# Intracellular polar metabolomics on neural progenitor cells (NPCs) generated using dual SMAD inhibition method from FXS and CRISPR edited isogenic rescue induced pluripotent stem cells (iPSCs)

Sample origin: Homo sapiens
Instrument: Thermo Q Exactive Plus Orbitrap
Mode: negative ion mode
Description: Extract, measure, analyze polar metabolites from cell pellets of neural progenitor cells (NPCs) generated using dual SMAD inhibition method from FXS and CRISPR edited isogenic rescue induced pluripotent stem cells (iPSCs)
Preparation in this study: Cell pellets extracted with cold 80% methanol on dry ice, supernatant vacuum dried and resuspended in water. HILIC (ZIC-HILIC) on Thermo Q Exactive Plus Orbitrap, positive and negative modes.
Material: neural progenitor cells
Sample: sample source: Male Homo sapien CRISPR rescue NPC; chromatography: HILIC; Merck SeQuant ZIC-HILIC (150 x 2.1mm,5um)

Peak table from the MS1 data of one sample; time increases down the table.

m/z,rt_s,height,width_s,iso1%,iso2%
275.089,642,6.7e4,12,-,-
228.921,643,5.9e5,13,-,-
588.075,643,1.3e5,10,-,-
288.950,643,1.1e5,13,-,-
96.044,643,8.1e4,12,-,-
154.086,643,7.7e4,16,-,-
186.964,643,7.5e4,14,-,-
118.021,643,6.3e4,9,-,-
153.066,643,6.2e4,9,-,-
237.091,645,2.4e5,57,-,-
613.142,645,1.3e5,10,-,-
94.976,645,1.2e5,33,-,-
267.066,645,9.6e4,44,-,-
153.029,645,7.2e4,6,-,-
134.041,645,6.6e4,9,-,-
141.066,645,6.3e4,12,-,-
133.050,646,5.6e5,74,-,-
305.069,646,2.7e5,12,41,-
146.035,646,2.2e5,20,-,-
135.030,646,2.0e5,10,-,-
205.072,646,1.5e5,13,-,-
135.066,646,1.3e5,10,-,-
200.093,646,1.3e5,12,-,-
178.061,646,1.2e5,10,-,-
174.066,646,1.2e5,20,-,-
96.954,646,1.2e5,14,-,-
191.093,646,1.1e5,7,-,-
156.056,646,1.1e5,9,-,-
162.077,646,1.1e5,14,-,-
135.019,646,9.5e4,9,-,-
169.051,646,9.3e4,9,-,-
172.051,646,9.1e4,9,-,-
203.093,646,8.5e4,12,-,-
185.046,646,8.3e4,6,-,-
79.029,646,7.7e4,6,-,-
108.032,646,6.4e4,6,-,-
136.050,647,6.2e5,17,-,-
171.067,647,5.8e5,19,-,-
130.040,647,5.7e5,20,-,-
90.008,647,5.4e5,12,-,-
159.067,647,5.4e5,19,-,-
96.976,647,5.2e5,19,-,-
108.019,647,4.5e5,12,-,-
175.062,647,4.2e5,10,-,-
95.024,647,4.2e5,12,-,-
147.067,647,4.1e5,19,-,-
93.008,647,4.0e5,12,-,-
150.066,647,4.0e5,20,-,-
124.050,647,3.8e5,12,-,-
110.035,647,3.7e5,12,-,-
144.056,647,3.2e5,10,-,-
173.046,647,2.9e5,10,-,-
189.077,647,2.9e5,19,-,-
162.066,647,2.8e5,22,-,-
187.062,647,2.8e5,10,-,-
172.062,647,2.7e5,20,-,-
160.051,647,2.6e5,19,-,-
177.077,647,2.5e5,12,-,-
173.082,647,2.5e5,17,-,-
119.024,647,2.4e5,12,-,-
198.078,647,2.4e5,19,-,-
116.024,647,2.2e5,10,-,-
94.003,647,2.1e5,10,-,-
190.073,647,1.9e5,22,-,-
214.073,647,1.8e5,10,-,-
213.089,647,1.8e5,20,-,-
123.019,647,1.7e5,10,-,-
150.030,647,1.7e5,12,-,-
164.045,647,1.7e5,10,-,-
97.039,647,1.7e5,12,-,-
152.045,647,1.6e5,12,-,-
201.077,647,1.5e5,10,-,-
120.019,647,1.5e5,14,-,-
185.082,647,1.5e5,13,-,-
183.067,647,1.5e5,9,-,-
188.057,647,1.5e5,12,-,-
166.061,647,1.4e5,10,-,-
191.057,647,1.3e5,10,-,-
134.071,647,1.3e5,22,-,-
151.061,647,1.2e5,6,-,-
89.013,647,1.2e5,16,-,-
161.082,647,1.2e5,10,-,-
212.094,647,1.2e5,10,-,-
200.057,647,1.2e5,13,-,-
138.030,647,1.1e5,19,-,-
199.073,647,1.1e5,10,-,-
119.060,647,1.1e5,19,-,-
158.035,647,1.1e5,9,-,-
132.019,647,1.1e5,10,-,-
158.071,647,1.1e5,7,-,-
96.055,647,1.1e5,12,-,-
176.082,647,1.1e5,7,-,-
176.046,647,9.7e4,17,-,-
204.088,647,9.7e4,12,-,-
199.062,647,9.7e4,17,-,-
177.041,647,9.2e4,7,-,-
149.035,647,9.2e4,12,-,-
213.078,647,9.1e4,9,-,-
140.045,647,8.8e4,10,-,-
104.024,647,8.7e4,10,-,-
223.073,647,8.3e4,6,-,-
150.041,647,8.3e4,39,-,-
165.077,647,7.7e4,6,-,-
117.045,647,7.3e4,7,-,-
100.003,647,6.7e4,10,-,-
218.068,647,6.5e4,10,-,-
150.055,647,6.5e4,7,-,-
138.066,649,1.9e5,22,-,-
151.050,649,1.9e5,25,-,-
76.003,649,1.8e5,7,-,-
275.018,649,1.2e5,13,-,-
110.043,649,1.0e5,16,-,-
98.035,649,1.0e5,6,-,-
94.976,649,1.0e5,10,-,-
155.045,649,9.7e4,12,-,-
84.019,649,8.5e4,9,-,-
140.071,649,7.8e4,20,-,-
126.018,649,7.2e4,12,-,-
117.054,649,6.6e4,19,-,-
229.046,650,3.1e5,13,-,-
79.956,650,1.9e5,14,-,-
261.073,650,1.9e5,13,-,-
236.893,650,1.7e5,13,-,-
132.029,650,8.2e4,7,-,-
163.049,650,7.5e4,16,-,-
165.066,650,6.8e4,13,-,-
194.936,652,6.2e5,14,-,-
247.057,652,4.8e5,13,10,-
270.925,652,4.3e5,12,-,-
330.892,652,3.3e5,14,14,-
97.958,652,3.1e5,12,-,-
175.936,652,2.9e5,12,-,-
96.962,652,2.4e5,10,-,-
426.879,652,2.1e5,12,-,-
253.914,652,1.5e5,13,-,-
332.881,652,1.5e5,13,10,-
272.914,652,1.4e5,12,-,-
264.942,652,1.3e5,17,-,-
282.953,652,8.9e4,14,-,-
185.111,652,7.4e4,22,-,-
410.857,652,6.1e4,12,-,-
254.904,653,3.3e5,13,-,-
138.970,653,3.0e5,12,-,-
98.963,653,2.9e5,13,-,-
196.923,653,1.2e5,7,-,-
350.891,653,9.3e4,13,-,-
156.926,653,8.9e4,7,-,-
345.024,653,7.8e4,9,-,-
408.869,654,7.0e4,13,21,-
135.030,655,2.3e5,20,-,-
314.871,655,1.7e5,13,-,-
96.055,655,8.8e4,7,-,-
165.077,655,7.0e4,7,-,-
272.923,655,6.5e4,9,-,-
191.009,656,1.5e5,6,-,-
124.006,656,1.5e5,101,-,-
183.067,656,1.4e5,9,-,-
504.930,656,1.2e5,16,21,-
156.056,656,9.8e4,7,-,-
211.073,656,9.3e4,9,-,-
142.040,656,9.0e4,6,-,-
114.026,656,8.8e4,49,-,-
169.051,656,8.8e4,7,-,-
191.056,656,8.8e4,10,-,-
130.035,656,7.4e4,10,-,-
203.093,656,7.4e4,7,-,-
97.028,658,4.5e5,199,-,-
94.992,658,3.9e5,26,-,-
176.057,658,9.4e4,7,-,-
352.959,658,9.2e4,10,-,-
189.040,659,9.6e4,14,-,-
312.942,659,8.6e4,17,-,-
96.971,659,6.5e4,6,-,-
95.012,660,1.4e5,145,-,-
94.976,660,1.2e5,7,-,-
360.025,660,1.1e5,10,-,-
371.974,660,8.8e4,14,-,-
134.041,660,7.3e4,7,-,-
138.055,660,7.2e4,16,-,-
86.031,660,6.4e4,6,-,-
294.993,662,3.8e5,19,4,-
372.971,662,3.0e5,14,15,-
130.997,662,8.2e4,12,-,-
153.055,662,6.5e4,12,-,-
180.033,662,6.4e4,7,-,-
74.992,663,1.5e5,27,-,-
157.030,663,8.2e4,16,-,-
193.023,665,5.4e5,23,-,-
262.057,665,4.4e5,14,-,-
147.029,665,2.6e5,64,-,-
191.028,665,2.2e5,9,-,-
293.997,665,1.1e5,18,-,-
152.926,665,8.6e4,42,-,-
450.948,665,6.6e4,16,-,-
139.003,665,6.1e4,10,-,-
244.046,665,1.7e5,16,11,-
304.068,665,6.2e4,9,-,-
164.046,666,1.4e5,14,-,-
109.003,666,8.1e4,29,-,-
162.030,666,6.8e4,6,-,-
175.024,668,3.5e5,13,-,-
119.024,668,2.0e5,14,-,-
157.013,668,1.9e5,13,-,-
116.024,668,1.4e5,14,-,-
158.046,668,1.2e5,13,-,-
210.078,668,1.2e5,19,-,-
200.057,668,8.9e4,22,-,-
205.072,668,8.7e4,9,-,-
119.060,668,7.5e4,16,-,-
118.003,668,7.2e4,9,-,-
243.044,668,6.8e4,30,-,-
330.953,668,6.1e4,23,-,-
338.989,669,5.3e5,19,9,-
178.061,669,1.0e5,25,-,-
148.014,669,9.3e4,14,-,-
117.054,669,7.4e4,49,-,-
232.084,669,6.2e4,6,-,-
130.035,669,6.1e4,55,-,-
80.964,671,5.0e5,13,-,-
604.071,671,1.7e5,12,16,-
205.035,671,1.6e5,13,-,-
165.066,671,8.4e4,123,-,-
103.998,671,6.1e4,27,-,-
152.034,671,6.1e4,7,-,-
392.857,671,2.5e5,69,18,-
96.976,672,6.0e5,7,-,-
94.976,672,1.4e5,13,-,-
118.021,672,7.9e4,84,-,-
94.992,673,4.7e5,16,-,-
201.078,673,1.3e5,13,-,-
200.093,673,1.0e5,14,-,-
183.067,673,8.8e4,10,-,-
133.059,673,8.5e4,10,-,-
452.824,673,7.0e4,71,-,-
133.051,675,3.0e5,6,-,-
161.082,675,9.5e4,16,-,-
158.924,675,9.0e4,65,-,-
196.894,675,8.3e4,46,-,-
153.030,675,6.4e4,6,-,-
110.043,675,6.4e4,6,-,-
91.029,676,5.9e5,16,-,-
135.030,676,1.8e5,9,-,-
191.057,676,1.3e5,6,-,-
502.930,676,6.9e4,85,-,-
481.978,677,1.6e5,20,16,-
96.976,678,5.6e5,7,-,-
80.964,678,5.2e5,6,-,-
132.037,678,9.6e4,26,-,-
444.012,679,2.3e5,9,16,-
462.023,679,1.3e5,10,-,-
286.068,681,5.1e5,10,11,-
134.071,681,1.5e5,9,-,-
152.045,681,1.3e5,13,-,-
402.045,681,1.3e5,11,-,-
212.093,681,1.0e5,6,-,-
147.055,681,7.6e4,17,-,-
150.055,681,6.2e4,33,-,-
316.885,681,6.1e4,81,-,-
402.056,682,2.8e5,10,-,-
185.111,682,9.7e4,169,-,-
122.043,682,8.3e4,6,-,-
96.044,682,7.1e4,6,-,-
154.998,684,1.3e5,14,-,-
154.965,684,7.7e4,16,-,-
512.791,684,7.3e4,75,-,-
135.030,685,1.2e5,6,-,-
103.998,685,8.4e4,32,-,-
157.030,685,6.3e4,29,-,-
174.012,686,7.7e4,10,-,-
185.154,686,7.2e4,58,-,-
133.059,686,7.2e4,12,-,-
174.954,688,1.2e5,33,-,-
80.964,689,5.3e5,9,-,-
432.126,689,8.6e4,16,-,-
96.971,689,6.6e4,7,-,-
252.916,690,6.2e4,9,-,-
74.992,692,1.4e5,13,-,-
161.082,694,6.6e4,12,-,-
198.917,695,7.5e4,85,-,-
176.943,697,2.9e5,80,-,-
306.077,697,1.8e5,28,11,-
270.935,697,9.2e4,14,-,-
136.039,697,6.9e4,22,-,-
434.813,697,2.5e5,79,-,-
464.098,697,1.5e5,10,18,-
276.895,699,7.7e4,128,-,-
140.045,701,8.1e4,9,-,-
404.095,701,6.7e4,13,-,-
376.844,701,6.4e4,78,-,-
302.052,704,8.0e4,10,-,-
94.971,705,6.5e4,7,-,-
148.014,705,6.1e4,20,-,-
298.157,707,6.5e4,78,-,-
312.172,710,1.6e5,75,-,-
601.011,710,7.3e4,14,-,-
414.888,710,6.5e4,20,-,-
240.871,711,9.0e4,20,-,-
237.871,711,8.1e4,13,-,-
238.870,711,6.4e4,17,-,-
408.891,711,7.4e4,92,-,-
204.033,712,1.2e5,16,-,-
248.023,713,1.2e5,13,-,-
582.036,713,8.8e4,16,-,-
657.006,713,8.3e4,12,23,-
578.990,713,6.1e4,14,15,-
233.030,714,1.6e5,10,-,-
139.006,715,2.5e5,80,-,-
145.013,715,1.9e5,12,-,-
386.034,715,1.2e5,13,12,-
138.943,715,6.7e4,20,-,-
196.894,715,6.2e4,12,-,-
133.050,717,4.7e5,14,-,-
175.946,717,4.3e5,78,-,-
149.046,717,2.9e5,14,-,-
326.188,717,1.6e5,77,-,-
76.003,717,1.1e5,7,-,-
205.073,717,1.1e5,14,-,-
140.045,717,1.0e5,9,-,-
142.040,717,1.0e5,12,-,-
165.077,717,9.4e4,10,-,-
185.046,717,8.8e4,14,-,-
98.035,717,8.2e4,9,-,-
97.003,717,7.5e4,7,-,-
213.078,717,7.3e4,16,-,-
174.040,717,7.0e4,7,-,-
109.003,717,6.9e4,23,-,-
141.066,717,6.6e4,33,-,-
191.028,717,6.6e4,7,-,-
189.041,717,6.3e4,7,-,-
117.045,717,6.2e4,9,-,-
218.068,717,6.2e4,6,-,-
80.964,718,5.4e5,6,-,-
135.030,718,1.9e5,35,-,-
94.003,718,1.9e5,7,-,-
188.057,718,1.7e5,9,-,-
119.060,718,1.2e5,26,-,-
166.061,718,1.1e5,26,-,-
521.984,718,1.1e5,29,-,-
200.057,718,1.1e5,20,-,-
156.056,718,1.1e5,13,-,-
132.019,718,1.0e5,9,-,-
158.035,718,1.0e5,10,-,-
158.071,718,9.6e4,14,-,-
155.035,718,9.3e4,12,-,-
135.067,718,9.2e4,9,-,-
199.073,718,8.9e4,17,-,-
151.062,718,8.8e4,9,-,-
96.055,718,8.7e4,13,-,-
147.055,718,8.5e4,32,-,-
149.035,718,8.4e4,26,-,-
100.003,718,8.1e4,6,-,-
203.093,718,7.8e4,16,-,-
171.029,718,7.1e4,14,-,-
349.912,718,6.4e4,58,-,-
182.046,718,6.4e4,9,-,-
150.055,720,6.6e4,6,-,-
416.865,720,6.1e4,61,-,-
152.926,721,6.9e4,28,-,-
248.080,723,1.6e5,59,-,-
74.992,723,1.5e5,23,-,-
176.950,723,1.3e5,75,-,-
485.134,723,1.2e5,71,-,-
136.941,723,7.6e4,38,-,-
332.899,723,1.7e5,64,-,-
409.879,724,1.1e5,69,-,-
103.002,724,8.0e4,48,-,-
499.150,726,1.2e5,71,-,-
130.035,726,6.3e4,7,-,-
338.887,726,6.6e4,71,-,-
331.901,727,2.7e5,71,-,-
139.937,727,2.1e5,59,-,-
468.846,727,1.8e5,69,-,-
504.868,727,1.3e5,68,-,-
141.937,727,6.3e4,22,-,-
450.836,728,1.6e5,64,27,-
136.947,728,1.3e5,58,-,-
297.153,729,3.5e5,78,-,-
108.019,730,6.2e5,9,-,-
80.964,730,5.4e5,10,-,-
253.924,730,5.0e5,77,-,-
146.035,730,3.3e5,10,-,-
116.024,730,2.7e5,9,-,-
135.030,730,2.6e5,7,-,-
94.003,730,2.4e5,6,-,-
108.055,730,2.1e5,9,-,-
120.019,730,2.1e5,9,-,-
201.077,730,2.0e5,10,-,-
265.148,730,2.0e5,83,-,-
174.066,730,2.0e5,9,-,-
213.089,730,1.9e5,10,-,-
166.061,730,1.8e5,7,-,-
178.061,730,1.8e5,9,-,-
134.071,730,1.7e5,9,-,-
200.057,730,1.7e5,9,-,-
200.093,730,1.6e5,10,-,-
133.059,730,1.6e5,22,-,-
132.019,730,1.5e5,4,-,-
110.043,730,1.5e5,6,-,-
98.035,730,1.4e5,4,-,-
155.035,730,1.4e5,4,-,-
